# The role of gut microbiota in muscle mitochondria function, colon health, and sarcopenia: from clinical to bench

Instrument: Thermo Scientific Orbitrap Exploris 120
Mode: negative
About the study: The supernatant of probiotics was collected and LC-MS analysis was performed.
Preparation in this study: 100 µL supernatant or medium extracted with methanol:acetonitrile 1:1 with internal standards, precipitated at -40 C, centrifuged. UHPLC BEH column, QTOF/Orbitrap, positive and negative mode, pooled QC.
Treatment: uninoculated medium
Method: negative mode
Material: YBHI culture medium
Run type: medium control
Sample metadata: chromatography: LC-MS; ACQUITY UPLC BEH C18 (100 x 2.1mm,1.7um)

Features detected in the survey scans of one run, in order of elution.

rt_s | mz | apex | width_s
61 | 208.1 | 2.8e5 | 7
61 | 396.2 | 2.6e5 | 13
62 | 215.1 | 1.0e6 | 9
62 | 255.2 | 9.9e5 | 5
62 | 204.1 | 7.8e5 | 5
62 | 195.0 | 3.8e5 | 11
63 | 224.1 | 7.9e5 | 5
63 | 84.0 | 7.5e5 | 20
63 | 140.0 | 5.3e5 | 8
63 | 533.1 | 5.3e5 | 5
63 | 156.0 | 5.2e5 | 4
63 | 218.1 | 2.9e6 | 15
63 | 158.0 | 2.8e6 | 11
63 | 371.1 | 2.8e6 | 6
63 | 190.1 | 1.9e6 | 7
63 | 382.2 | 1.7e6 | 7
63 | 114.1 | 1.6e6 | 13
63 | 260.1 | 1.5e6 | 15
63 | 478.1 | 1.2e6 | 5
63 | 329.2 | 6.8e5 | 3
63 | 315.2 | 6.8e5 | 7
63 | 451.1 | 6.2e5 | 5
63 | 187.0 | 6.0e5 | 9
63 | 475.1 | 5.7e5 | 7
63 | 505.3 | 5.5e5 | 4
63 | 450.3 | 4.4e5 | 3
63 | 391.2 | 3.9e5 | 6
63 | 347.1 | 3.8e5 | 3
63 | 319.1 | 3.4e5 | 13
63 | 434.2 | 3.3e5 | 4
63 | 408.2 | 3.2e5 | 13
63 | 458.1 | 2.8e5 | 8
63 | 223.1 | 2.8e5 | 14
63 | 545.3 | 2.2e5 | 9
63 | 346.1 | 2.1e5 | 12
63 | 343.1 | 1.9e5 | 15
63 | 228.1 | 1.7e5 | 11
63 | 422.1 | 1.7e5 | 5
65 | 283.1 | 3.0e6 | 6
65 | 340.2 | 4.4e5 | 7
65 | 242.0 | 1.6e5 | 7
65 | 404.1 | 2.1e6 | 5
65 | 335.2 | 6.9e5 | 12
65 | 183.0 | 6.8e5 | 13
65 | 586.1 | 4.8e5 | 5
65 | 561.3 | 4.1e5 | 4
65 | 164.0 | 2.9e5 | 11
65 | 142.1 | 2.8e5 | 22
65 | 120.0 | 1.9e5 | 4
65 | 137.0 | 1.7e5 | 11
66 | 454.1 | 1.5e6 | 4
66 | 390.2 | 8.0e5 | 4
66 | 112.0 | 3.4e5 | 8
66 | 154.1 | 3.1e5 | 11
66 | 330.2 | 3.1e5 | 5
66 | 256.2 | 3.0e5 | 9
66 | 295.1 | 2.2e5 | 13
66 | 108.0 | 2.1e5 | 9
66 | 473.0 | 1.5e5 | 5
66 | 145.1 | 1.8e6 | 11
66 | 202.1 | 1.4e6 | 14
66 | 111.0 | 5.2e5 | 12
66 | 269.2 | 5.0e5 | 6
66 | 294.1 | 4.9e5 | 11
66 | 357.2 | 1.6e5 | 3
67 | 157.1 | 9.6e5 | 9
67 | 207.1 | 8.0e5 | 11
67 | 298.1 | 6.3e5 | 5
67 | 152.0 | 4.2e5 | 16
67 | 396.2 | 1.7e5 | 9
67 | 452.2 | 1.7e5 | 7
68 | 280.0 | 3.0e6 | 10
68 | 363.0 | 2.3e6 | 9
68 | 382.2 | 2.2e6 | 10
68 | 171.0 | 2.2e6 | 11
68 | 220.1 | 1.9e6 | 15
68 | 285.2 | 1.1e6 | 13
68 | 373.1 | 8.1e5 | 7
68 | 296.1 | 5.1e5 | 11
68 | 296.0 | 4.4e5 | 9
68 | 275.1 | 4.0e5 | 13
68 | 370.2 | 3.8e5 | 9
68 | 138.0 | 1.9e5 | 18
68 | 366.1 | 1.8e5 | 9
68 | 381.1 | 2.4e6 | 5
68 | 301.1 | 2.2e6 | 15
68 | 255.2 | 2.0e6 | 13
68 | 194.0 | 1.2e6 | 10
68 | 193.0 | 8.1e5 | 7
68 | 320.0 | 4.4e5 | 7
68 | 378.9 | 3.1e5 | 10
68 | 151.1 | 2.2e5 | 11
68 | 489.3 | 1.9e5 | 5
68 | 338.2 | 1.4e5 | 7
69 | 131.0 | 1.1e6 | 11
69 | 149.0 | 6.7e5 | 12
69 | 227.1 | 4.7e5 | 13
69 | 344.1 | 4.1e5 | 16
69 | 196.1 | 3.5e5 | 5
69 | 226.1 | 2.3e5 | 11
